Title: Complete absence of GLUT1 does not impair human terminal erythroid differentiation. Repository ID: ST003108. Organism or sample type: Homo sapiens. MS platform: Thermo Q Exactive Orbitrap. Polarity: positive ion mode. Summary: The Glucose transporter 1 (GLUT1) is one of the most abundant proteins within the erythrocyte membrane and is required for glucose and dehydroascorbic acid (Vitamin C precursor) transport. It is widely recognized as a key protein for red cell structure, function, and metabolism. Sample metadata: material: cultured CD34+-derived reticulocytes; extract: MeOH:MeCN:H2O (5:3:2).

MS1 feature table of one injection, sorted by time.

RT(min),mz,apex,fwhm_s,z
3.43,950.6338,1.3e4,3,1
3.43,142.1225,6.1e3,22,-
3.43,540.4982,6.1e3,13,-
3.43,158.0812,5.7e3,24,-
3.43,179.0636,5.2e3,20,-
3.44,775.6367,7.1e3,25,-
3.44,172.1524,6.9e3,32,-
3.44,212.1360,5.7e3,27,-
3.44,520.3547,5.6e3,8,-
3.44,332.3307,5.2e3,19,-
3.44,132.9872,5.2e3,17,-
3.44,695.6537,4.6e3,5,-
3.44,179.1429,4.3e3,7,-
3.45,764.5212,6.2e4,20,1
3.45,787.5071,1.5e4,15,-
3.45,496.3392,1.3e4,13,-
3.45,749.5296,1.2e4,20,-
3.45,808.4855,8.9e3,22,1
3.45,742.5666,8.4e3,2,-
3.45,242.9252,6.1e3,15,-
3.45,310.3101,5.1e3,6,-
3.45,242.2841,4.2e3,4,-
3.46,298.3100,4.4e4,3,-
3.46,385.3458,1.6e4,4,1
3.46,352.2906,7.0e3,17,-
3.46,243.1352,6.8e3,33,-
3.46,138.0173,5.0e3,8,-
3.46,350.3260,4.9e3,9,-
3.46,168.1131,4.8e3,10,-
3.46,242.8474,4.7e3,6,-
3.46,403.3562,4.6e3,2,-
3.46,184.1331,4.6e3,4,-
3.46,178.0861,4.1e3,6,-
3.46,232.8965,4.0e3,5,-
3.46,120.1021,3.7e3,4,-
3.46,344.2885,9.2e3,24,-
3.47,281.1646,6.7e3,35,-
3.47,139.1230,4.5e3,8,-
3.47,355.3213,4.0e3,4,-
3.48,600.3625,1.1e4,5,-
3.48,270.2788,9.8e3,6,-
3.48,224.9880,8.4e3,23,-
3.48,419.3511,7.4e3,3,-
3.48,744.5876,5.7e3,18,-
3.48,367.2815,5.5e3,3,-
3.48,178.1589,5.2e3,13,-
3.48,765.5560,5.0e3,7,-
3.48,611.1838,4.8e3,10,-
3.48,144.1382,3.8e3,3,-
3.49,786.5034,2.8e4,22,-
3.49,578.3808,1.9e4,6,1
3.49,397.3243,5.7e3,22,-
3.49,836.5156,4.9e3,4,-
3.49,277.9098,4.7e3,12,-
3.49,905.4769,4.5e3,4,-
3.49,816.6452,4.4e3,12,-
3.49,823.6376,4.3e3,12,-
3.50,104.1075,2.7e4,2,-
3.50,770.5081,8.4e3,44,-
3.50,773.6229,6.9e3,26,-
3.50,937.7448,4.3e3,3,-
3.51,312.3258,3.1e4,3,-
3.51,233.1146,2.8e4,37,-
3.51,461.3234,2.0e4,3,-
3.51,484.3991,1.7e4,3,-
3.51,456.3678,1.3e4,2,-
3.51,152.1069,5.4e3,21,-
3.51,483.4084,4.1e3,4,-
3.52,819.6052,1.6e4,8,1
3.52,223.1803,7.9e3,31,-
3.52,229.1364,7.3e3,63,-
3.52,798.5640,6.8e3,6,-
3.52,666.6025,6.4e3,26,-
3.52,518.3216,5.4e3,11,-
3.52,824.6485,4.6e3,7,-
3.53,768.5866,1.3e4,9,1
3.53,802.5316,9.6e3,11,-
3.53,615.4435,9.4e3,2,-
3.53,610.4891,9.2e3,2,-
3.53,792.5875,7.5e3,5,-
3.53,686.4365,7.5e3,4,-
3.53,728.5185,7.2e3,7,-
3.53,824.5781,6.5e3,7,-
3.53,834.6523,5.7e3,5,1
3.53,630.1920,5.5e3,15,-
3.53,261.1096,3.7e3,5,-
3.53,383.3305,1.3e4,4,-
3.53,267.1563,9.3e3,61,-
3.53,794.6027,8.4e3,16,-
3.53,841.5758,8.3e3,4,-
3.53,735.5717,8.0e3,23,-
3.53,766.5711,6.5e3,9,-
3.53,703.2130,6.4e3,23,1
3.53,771.5108,5.2e3,11,-
3.53,214.1449,4.4e3,14,-
3.54,85.0768,6.6e4,2,-
3.54,81.0455,3.7e4,3,-
3.54,87.0924,2.0e4,2,-
3.54,571.4176,1.0e4,2,-
3.54,138.1025,6.0e3,12,-
3.54,84.0451,5.8e3,11,-
3.54,664.4544,5.2e3,10,-
3.54,167.1178,5.0e3,13,-
3.54,129.1024,5.0e3,7,-
3.55,415.3566,7.6e3,4,-
3.55,311.2552,6.3e3,35,-
3.55,165.9909,4.7e3,13,-
3.55,730.5926,4.5e3,19,-
3.56,527.3913,2.2e4,3,-
3.56,714.5057,9.2e3,12,-
3.56,522.4357,7.9e3,2,-
3.56,444.3371,5.3e3,20,-
3.57,739.5075,1.2e4,25,-
3.57,863.5122,1.0e4,19,-
3.57,352.2907,4.7e3,6,-
3.58,483.3649,3.2e4,3,-
3.58,387.3251,2.8e4,3,-
3.58,130.0499,4.8e3,11,-
3.58,183.1856,4.6e3,7,-
3.58,149.0233,2.0e5,3,1
3.58,429.2396,6.8e4,3,1
3.58,803.5410,5.1e4,2,-
3.58,279.1587,3.6e4,3,-
3.58,340.3569,2.4e4,4,-
3.58,167.0338,1.3e4,3,-
3.58,531.3883,1.1e4,5,-
3.58,140.1070,6.1e3,9,-
3.58,765.5553,5.1e3,2,-
3.58,364.3417,4.4e3,8,-
3.59,439.3386,1.9e4,3,-
3.59,401.3410,1.5e4,5,-
3.59,71.0864,9.2e3,2,-
3.59,73.0292,6.5e3,27,-
3.59,811.5026,4.9e3,7,-
3.59,744.5884,4.2e3,3,-
3.60,254.1567,1.6e4,38,-
3.60,227.1250,1.0e4,46,-
3.60,215.0888,1.0e4,35,-
3.60,171.0993,8.1e3,44,-
3.60,760.4871,6.6e3,13,1
3.60,614.5494,6.0e3,3,-
3.61,371.3150,9.5e4,3,1
3.61,416.3727,5.9e4,3,1
3.61,366.3726,3.1e4,4,1
3.61,794.5658,2.6e4,26,1
3.61,738.5045,2.3e4,23,-
3.61,409.2707,1.1e4,3,-
3.61,388.3414,9.9e3,3,-
3.61,636.5317,9.7e3,6,1
3.61,487.3598,9.0e3,49,-
3.61,191.1277,8.5e3,30,-
3.61,817.5523,8.3e3,20,-
3.61,904.4739,7.6e3,18,-
3.61,783.5120,7.1e3,8,-
3.61,386.1812,6.6e3,12,-
3.61,196.8649,6.6e3,7,-
3.61,759.5722,6.5e3,14,-
3.61,153.1386,5.6e3,4,-
3.61,193.1586,5.4e3,24,-
3.61,341.2661,5.3e3,11,-
3.61,111.0556,4.4e3,4,-
3.62,495.2991,3.8e4,3,1
3.62,473.3173,3.3e4,3,1
3.62,518.3751,3.1e4,3,-
3.62,519.3784,1.7e4,2,-
3.62,214.1127,1.6e4,35,-
3.62,522.3551,1.2e4,9,-
3.62,805.0515,8.3e3,21,-
3.62,212.0528,6.2e3,29,-
3.62,540.4459,5.7e3,3,-
3.62,148.1120,5.2e3,3,-
3.63,312.3255,1.9e4,3,-
3.63,815.5368,1.4e4,14,-
3.64,270.2787,2.4e4,3,-
3.64,765.0522,6.7e3,4,-
3.64,560.4681,6.6e3,5,-
3.65,878.2808,3.8e4,5,1
3.65,850.2495,1.2e5,6,1
3.65,855.2047,4.0e4,5,1
3.65,871.1788,8.5e3,4,1
3.65,248.0585,7.9e3,7,-
3.65,815.2124,6.9e3,4,1
3.65,308.0251,6.9e3,3,-
3.66,355.0694,2.7e4,7,1
3.66,862.5080,2.0e4,32,-
3.66,449.3616,1.6e4,3,-
3.66,471.3438,1.3e4,4,-
3.66,281.0506,1.1e4,7,-
3.66,385.2919,8.1e3,35,-
3.67,383.3302,4.1e4,3,1
3.67,159.1167,9.7e3,4,-
3.67,301.1406,9.4e3,34,-
3.67,341.0175,7.1e3,7,-
3.67,824.5791,6.2e3,3,-
3.67,158.0811,5.3e3,3,-
3.67,179.0636,4.5e3,5,-
3.68,856.5757,6.6e3,3,-
3.69,426.3722,3.4e4,4,1
3.69,834.5976,1.8e4,9,-
3.69,145.1010,1.6e4,3,-
